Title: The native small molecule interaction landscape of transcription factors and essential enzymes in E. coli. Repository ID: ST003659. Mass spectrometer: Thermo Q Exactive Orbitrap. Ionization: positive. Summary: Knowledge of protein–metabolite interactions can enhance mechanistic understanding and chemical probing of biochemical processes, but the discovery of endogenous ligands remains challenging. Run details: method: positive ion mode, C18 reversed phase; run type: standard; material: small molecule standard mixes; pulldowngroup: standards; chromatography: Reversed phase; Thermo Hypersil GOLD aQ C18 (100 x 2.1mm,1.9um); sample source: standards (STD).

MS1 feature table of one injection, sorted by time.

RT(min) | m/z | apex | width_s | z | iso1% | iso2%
4.14 | 205.159 | 6.4e4 | 13 | - | - | -
4.14 | 438.134 | 6.2e4 | 4 | - | - | -
4.14 | 177.164 | 5.5e4 | 7 | - | - | -
4.14 | 403.259 | 5.3e4 | 5 | - | - | -
4.14 | 327.216 | 4.6e4 | 8 | - | - | -
4.14 | 243.102 | 4.1e4 | 4 | - | - | -
4.14 | 241.038 | 4.0e4 | 10 | - | - | -
4.14 | 381.226 | 3.4e4 | 8 | - | - | -
4.15 | 383.115 | 2.7e5 | 4 | - | - | -
4.15 | 397.131 | 2.3e5 | 5 | - | - | -
4.15 | 339.178 | 2.0e5 | 8 | - | - | -
4.15 | 183.080 | 1.6e5 | 7 | - | - | -
4.15 | 356.244 | 1.4e5 | 4 | - | - | -
4.15 | 289.180 | 1.2e5 | 7 | - | - | -
4.15 | 350.175 | 1.2e5 | 8 | - | - | -
4.15 | 431.290 | 9.1e4 | 7 | - | - | -
4.15 | 411.110 | 9.0e4 | 5 | - | - | -
4.15 | 299.184 | 8.4e4 | 6 | - | - | -
4.15 | 365.105 | 7.8e4 | 7 | - | - | -
4.15 | 417.275 | 7.6e4 | 7 | - | - | -
4.15 | 162.016 | 7.3e4 | 4 | - | - | -
4.15 | 181.049 | 7.2e4 | 8 | - | - | -
4.15 | 424.118 | 6.5e4 | 4 | - | - | -
4.15 | 412.175 | 5.5e4 | 7 | - | - | -
4.15 | 284.128 | 4.8e4 | 5 | - | - | -
4.15 | 323.147 | 4.5e4 | 32 | - | - | -
4.15 | 388.221 | 4.0e4 | 10 | - | - | -
4.15 | 375.215 | 3.6e4 | 14 | - | - | -
4.15 | 299.200 | 3.2e4 | 12 | - | - | -
4.17 | 466.316 | 1.9e5 | 4 | - | - | -
4.17 | 390.242 | 1.8e5 | 12 | 1 | 33 | -
4.17 | 286.180 | 1.4e5 | 8 | - | - | -
4.17 | 478.222 | 1.3e5 | 5 | - | - | -
4.17 | 322.144 | 1.0e5 | 8 | - | - | -
4.17 | 452.300 | 9.5e4 | 6 | - | - | -
4.17 | 457.231 | 9.3e4 | 4 | - | - | -
4.17 | 272.128 | 9.1e4 | 4 | - | - | -
4.17 | 510.248 | 8.8e4 | 4 | - | - | -
4.17 | 252.167 | 6.3e4 | 4 | - | - | -
4.17 | 371.166 | 5.7e4 | 6 | - | - | -
4.17 | 361.163 | 5.2e4 | 21 | - | - | -
4.17 | 290.117 | 4.7e4 | 7 | - | - | -
4.17 | 224.143 | 4.4e4 | 7 | - | - | -
4.18 | 273.112 | 2.6e5 | 6 | - | - | -
4.18 | 485.238 | 2.5e5 | 5 | - | - | -
4.18 | 472.105 | 2.4e5 | 6 | - | - | -
4.18 | 359.146 | 2.4e5 | 6 | - | - | -
4.18 | 365.136 | 1.7e5 | 6 | - | - | -
4.18 | 217.122 | 1.6e5 | 5 | - | - | -
4.18 | 381.136 | 1.6e5 | 6 | - | - | -
4.18 | 291.122 | 1.4e5 | 6 | - | - | -
4.18 | 441.152 | 1.4e5 | 4 | - | - | -
4.18 | 403.274 | 1.3e5 | 5 | - | - | -
4.18 | 238.144 | 1.3e5 | 4 | - | - | -
4.18 | 419.170 | 1.3e5 | 4 | - | - | -
4.18 | 226.951 | 1.2e5 | 9 | - | - | -
4.18 | 199.075 | 1.2e5 | 6 | - | - | -
4.18 | 430.233 | 1.1e5 | 4 | - | - | -
4.18 | 171.080 | 1.0e5 | 6 | - | - | -
4.18 | 194.118 | 9.6e4 | 285 | - | - | -
4.18 | 424.179 | 9.3e4 | 5 | - | - | -
4.18 | 400.284 | 8.4e4 | 4 | - | - | -
4.18 | 285.112 | 6.8e4 | 6 | - | - | -
4.18 | 382.274 | 6.4e4 | 7 | - | - | -
4.18 | 245.117 | 6.0e4 | 8 | - | - | -
4.18 | 187.111 | 5.8e4 | 6 | - | - | -
4.18 | 205.122 | 5.6e4 | 62 | - | - | -
4.18 | 401.157 | 5.5e4 | 10 | - | - | -
4.18 | 159.117 | 4.7e4 | 23 | - | - | -
4.18 | 227.164 | 4.5e4 | 24 | - | - | -
4.18 | 191.179 | 4.4e4 | 5 | - | - | -
4.18 | 297.169 | 4.1e4 | 21 | - | - | -
4.18 | 363.216 | 2.9e4 | 12 | - | - | -
4.20 | 303.122 | 2.1e5 | 4 | - | - | -
4.20 | 263.127 | 1.8e5 | 9 | - | - | -
4.20 | 319.154 | 1.4e5 | 6 | - | - | -
4.20 | 392.147 | 1.3e5 | 10 | 1 | 24 | -
4.20 | 338.174 | 1.2e5 | 10 | - | - | -
4.20 | 175.112 | 1.2e5 | 8 | - | - | -
4.20 | 467.227 | 1.1e5 | 4 | - | - | -
4.20 | 270.148 | 8.8e4 | 6 | - | - | -
4.20 | 227.070 | 8.2e4 | 6 | - | - | -
4.20 | 391.047 | 7.0e4 | 6 | - | - | -
4.20 | 175.075 | 6.6e4 | 9 | - | - | -
4.20 | 296.237 | 6.4e4 | 5 | - | - | -
4.20 | 449.148 | 6.2e4 | 8 | - | - | -
4.20 | 211.075 | 5.9e4 | 6 | - | - | -
4.20 | 376.211 | 5.2e4 | 4 | - | - | -
4.20 | 217.086 | 5.2e4 | 5 | - | - | -
4.20 | 153.055 | 4.8e4 | 6 | - | - | -
4.20 | 413.266 | 3.6e4 | 46 | - | - | -
4.20 | 261.147 | 3.3e4 | 5 | - | - | -
4.22 | 306.146 | 2.5e5 | 4 | 1 | 26 | -
4.22 | 288.268 | 2.2e5 | 5 | - | - | -
4.22 | 418.253 | 1.1e5 | 6 | - | - | -
4.22 | 390.300 | 8.6e4 | 4 | - | - | -
4.22 | 435.065 | 6.3e4 | 4 | - | - | -
4.22 | 461.250 | 5.2e4 | 12 | - | - | -
4.22 | 265.143 | 4.7e4 | 22 | - | - | -
4.23 | 732.313 | 2.1e5 | 5 | 1 | 45 | -
4.23 | 334.143 | 1.4e5 | 5 | - | - | -
4.23 | 306.290 | 1.1e5 | 4 | - | - | -
4.23 | 398.216 | 1.0e5 | 15 | - | - | -
4.23 | 396.237 | 8.0e4 | 8 | - | - | -
4.23 | 273.184 | 7.5e4 | 6 | - | - | -
4.23 | 257.117 | 6.2e4 | 11 | - | - | -
4.23 | 429.121 | 5.4e4 | 4 | - | - | -
4.23 | 282.170 | 4.8e4 | 4 | - | - | -
4.23 | 313.237 | 4.6e4 | 7 | - | - | -
4.25 | 358.222 | 2.4e5 | 6 | - | - | -
4.25 | 246.990 | 2.2e5 | 4 | - | - | -
4.25 | 175.096 | 1.8e5 | 9 | - | - | -
4.25 | 161.081 | 1.7e5 | 4 | - | - | -
4.25 | 211.094 | 1.6e5 | 5 | - | - | -
4.25 | 276.217 | 1.4e5 | 9 | - | - | -
4.25 | 434.207 | 1.4e5 | 8 | - | - | -
4.25 | 269.115 | 1.2e5 | 8 | - | - | -
4.25 | 391.172 | 1.1e5 | 9 | - | - | -
4.25 | 370.258 | 8.7e4 | 6 | - | - | -
4.25 | 218.995 | 8.4e4 | 4 | - | - | -
4.25 | 379.120 | 7.4e4 | 4 | - | - | -
4.25 | 259.190 | 6.7e4 | 5 | - | - | -
4.25 | 318.169 | 6.6e4 | 26 | - | - | -
4.25 | 184.989 | 6.0e4 | 6 | - | - | -
4.25 | 332.185 | 5.9e4 | 5 | - | - | -
4.25 | 311.221 | 3.8e4 | 10 | - | - | -
4.27 | 424.222 | 2.7e5 | 8 | 1 | 21 | -
4.27 | 753.314 | 2.5e5 | 5 | 1 | 52 | -
4.27 | 195.138 | 1.8e5 | 25 | - | - | -
4.27 | 269.211 | 1.4e5 | 8 | - | - | -
4.27 | 252.123 | 1.4e5 | 5 | - | - | -
4.27 | 523.232 | 1.1e5 | 5 | - | - | -
4.27 | 456.065 | 1.0e5 | 5 | - | - | -
4.27 | 507.098 | 9.8e4 | 8 | - | - | -
4.27 | 177.127 | 9.7e4 | 15 | - | - | -
4.27 | 395.114 | 9.3e4 | 6 | - | - | -
4.27 | 464.099 | 6.5e4 | 6 | - | - | -
4.27 | 410.160 | 5.9e4 | 6 | - | - | -
4.27 | 364.154 | 4.3e4 | 4 | - | - | -
4.27 | 497.112 | 3.6e4 | 6 | - | - | -
4.28 | 316.190 | 1.8e5 | 5 | - | - | -
4.28 | 336.159 | 1.4e5 | 4 | 1 | 26 | -
4.28 | 270.185 | 1.0e5 | 4 | - | - | -
4.28 | 731.331 | 9.3e4 | 8 | - | - | -
4.28 | 287.162 | 8.7e4 | 5 | - | - | -
4.28 | 426.188 | 8.1e4 | 6 | - | - | -
4.28 | 450.121 | 7.4e4 | 8 | - | - | -
4.28 | 341.195 | 7.3e4 | 15 | - | - | -
4.28 | 496.269 | 7.3e4 | 7 | - | - | -
4.28 | 535.215 | 6.3e4 | 5 | - | - | -
4.28 | 348.159 | 6.2e4 | 7 | - | - | -
4.28 | 382.165 | 4.4e4 | 6 | - | - | -
4.28 | 277.216 | 4.0e4 | 18 | - | - | -
4.30 | 173.117 | 2.3e5 | 7 | - | - | -
4.30 | 217.159 | 2.0e5 | 7 | - | - | -
4.30 | 400.151 | 1.9e5 | 6 | - | - | -
4.30 | 429.238 | 1.4e5 | 5 | - | - | -
4.30 | 636.314 | 1.1e5 | 6 | 1 | 39 | -
4.30 | 432.268 | 9.7e4 | 5 | - | - | -
4.30 | 161.060 | 4.5e4 | 14 | - | - | -
4.30 | 287.127 | 3.5e4 | 10 | - | - | -
4.31 | 323.184 | 2.4e5 | 15 | 1 | 29 | -
4.31 | 323.125 | 2.0e5 | 4 | - | - | -
4.31 | 326.174 | 9.7e4 | 7 | - | - | -
4.31 | 441.208 | 9.7e4 | 8 | - | - | -
4.31 | 321.078 | 9.2e4 | 6 | - | - | -
4.31 | 365.231 | 7.1e4 | 9 | - | - | -
4.31 | 197.117 | 5.9e4 | 32 | - | - | -
4.31 | 353.194 | 3.9e4 | 9 | - | - | -
4.33 | 423.242 | 2.3e5 | 4 | - | - | -
4.33 | 348.122 | 2.2e5 | 5 | - | - | -
4.33 | 235.096 | 2.0e5 | 5 | - | - | -
4.33 | 362.102 | 1.7e5 | 4 | - | - | -
4.33 | 371.153 | 1.6e5 | 6 | - | - | -
4.33 | 308.185 | 1.6e5 | 7 | - | - | -
4.33 | 277.119 | 1.2e5 | 9 | - | - | -
4.33 | 440.207 | 1.2e5 | 9 | - | - | -
4.33 | 323.051 | 1.1e5 | 9 | - | - | -
4.33 | 396.180 | 1.1e5 | 10 | - | - | -
4.33 | 305.154 | 9.8e4 | 6 | - | - | -
4.33 | 291.138 | 8.2e4 | 9 | - | - | -
4.35 | 289.143 | 1.8e5 | 5 | - | - | -
4.35 | 333.122 | 1.7e5 | 6 | - | - | -
4.35 | 287.094 | 1.3e5 | 5 | - | - | -
4.35 | 431.135 | 1.3e5 | 8 | - | - | -
4.35 | 334.081 | 1.1e5 | 5 | - | - | -
4.35 | 342.148 | 9.2e4 | 12 | - | - | -
4.35 | 448.209 | 8.9e4 | 5 | - | - | -
4.35 | 281.211 | 8.2e4 | 9 | - | - | -
4.35 | 418.163 | 5.7e4 | 7 | - | - | -
4.36 | 507.134 | 2.4e5 | 6 | 1 | 50 | -
4.36 | 332.632 | 2.3e5 | 4 | - | - | -
4.36 | 173.961 | 1.8e5 | 35 | - | - | -
4.36 | 358.144 | 1.7e5 | 8 | - | - | -
4.36 | 558.124 | 1.3e5 | 5 | - | - | -
4.36 | 710.261 | 1.2e5 | 4 | - | - | -
4.36 | 651.333 | 1.1e5 | 4 | - | - | -
4.36 | 230.117 | 1.0e5 | 4 | - | - | -
4.36 | 321.203 | 9.7e4 | 8 | - | - | -
4.36 | 726.360 | 9.2e4 | 4 | - | - | -
